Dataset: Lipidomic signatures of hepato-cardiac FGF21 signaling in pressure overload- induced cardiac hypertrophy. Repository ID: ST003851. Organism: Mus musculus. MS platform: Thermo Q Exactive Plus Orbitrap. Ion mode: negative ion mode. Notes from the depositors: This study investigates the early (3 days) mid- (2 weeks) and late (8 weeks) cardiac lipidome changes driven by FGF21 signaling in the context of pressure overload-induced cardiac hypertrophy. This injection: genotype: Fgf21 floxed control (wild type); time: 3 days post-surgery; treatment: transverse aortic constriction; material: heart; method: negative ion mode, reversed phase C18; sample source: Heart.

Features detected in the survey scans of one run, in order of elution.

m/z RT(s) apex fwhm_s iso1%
662.4651 245 7.6e4 5 37
882.5518 245 7.5e4 9 52
417.8765 247 1.0e5 49 -
299.7768 247 6.6e4 49 -
782.4781 248 8.3e4 5 46
793.5041 249 1.7e5 7 49
867.5199 250 2.3e5 6 58
854.4994 250 1.7e5 10 -
843.5196 251 1.3e5 7 64
855.5030 252 9.7e4 12 28
819.5201 253 1.3e5 7 -
220.8869 254 1.7e5 5 -
222.8839 254 1.2e5 4 -
905.5208 254 8.5e4 7 44
764.4673 255 2.4e5 6 37
245.0043 257 6.4e4 30 -
880.5152 258 2.2e5 10 -
766.4836 258 9.7e4 6 59
277.8749 260 9.6e4 55 -
200.8510 261 2.0e5 51 -
197.8558 262 9.4e4 51 -
778.5042 262 7.9e4 16 49
217.8777 263 8.9e4 106 -
830.4993 268 1.6e5 14 60
881.5199 270 2.4e5 8 50
244.8971 270 8.5e4 106 -
869.5354 271 7.7e4 8 58
690.4514 271 7.5e4 6 48
401.8814 272 3.3e5 53 40
793.5042 272 8.2e4 7 48
227.9066 272 7.5e4 25 -
1021.4762 272 7.3e4 8 65
817.5041 273 1.7e5 7 45
758.4778 273 9.2e4 7 57
856.5142 274 7.5e4 12 -
882.5511 274 1.1e5 7 40
808.4936 275 2.8e5 7 55
821.5910 275 9.2e4 6 61
446.8044 275 6.7e4 36 -
219.8323 275 1.7e5 59 -
283.7818 275 9.4e4 53 -
717.4724 276 8.5e4 7 54
399.8870 276 6.5e4 27 -
243.8992 277 8.7e4 102 -
772.5147 277 6.7e4 14 -
857.5196 278 2.9e5 8 45
761.5461 280 2.4e5 7 45
212.9971 280 6.4e4 8 -
804.5200 281 8.2e4 11 -
243.9529 284 9.3e4 111 -
289.0118 284 6.6e4 22 -
349.0135 285 6.5e4 31 -
1070.4921 286 8.1e4 7 -
381.0198 286 6.3e4 29 -
358.8484 286 9.4e4 28 -
212.9972 286 8.5e4 5 -
938.5935 287 2.1e5 7 51
1071.4913 287 1.4e5 7 77
183.8551 287 9.1e4 21 -
413.0257 287 6.4e4 39 -
301.9559 288 1.8e5 26 -
860.5461 288 1.4e5 7 49
230.9879 288 8.2e4 5 -
933.4231 288 1.2e5 7 53
762.5093 288 1.0e5 16 -
334.8243 288 8.1e4 27 -
332.8273 289 1.9e5 16 -
832.5511 289 7.1e4 18 -
331.8294 289 6.6e4 34 -
244.9169 289 6.5e4 34 -
210.9160 289 6.5e4 36 -
358.9956 290 7.4e4 36 -
743.4881 290 1.7e5 10 52
898.5622 291 2.6e5 7 55
322.7982 291 9.9e4 15 -
349.8172 291 9.3e4 32 -
256.9552 291 6.2e4 19 -
894.5671 292 1.2e5 8 57
287.9039 292 2.4e5 55 -
359.8461 292 1.3e5 30 -
409.3117 293 3.3e5 6 30
229.8612 293 1.5e5 53 -
734.4778 293 6.2e4 5 -
834.5305 294 2.9e5 7 57
243.9135 294 7.6e4 23 -
216.8455 294 1.1e5 37 -
212.9973 294 9.3e4 8 -
245.0043 294 7.7e4 18 -
970.4613 296 1.1e5 7 -
874.5622 296 1.2e5 11 75
936.5083 296 9.3e4 7 48
264.9909 296 8.8e4 101 -
238.9946 296 7.8e4 121 -
890.5179 296 6.8e4 7 -
263.0150 296 6.2e4 13 -
971.4599 297 1.9e5 8 62
194.9878 297 8.8e4 41 -
307.0024 297 7.4e4 82 -
806.5358 297 1.1e5 31 58
884.5286 297 8.9e4 7 -
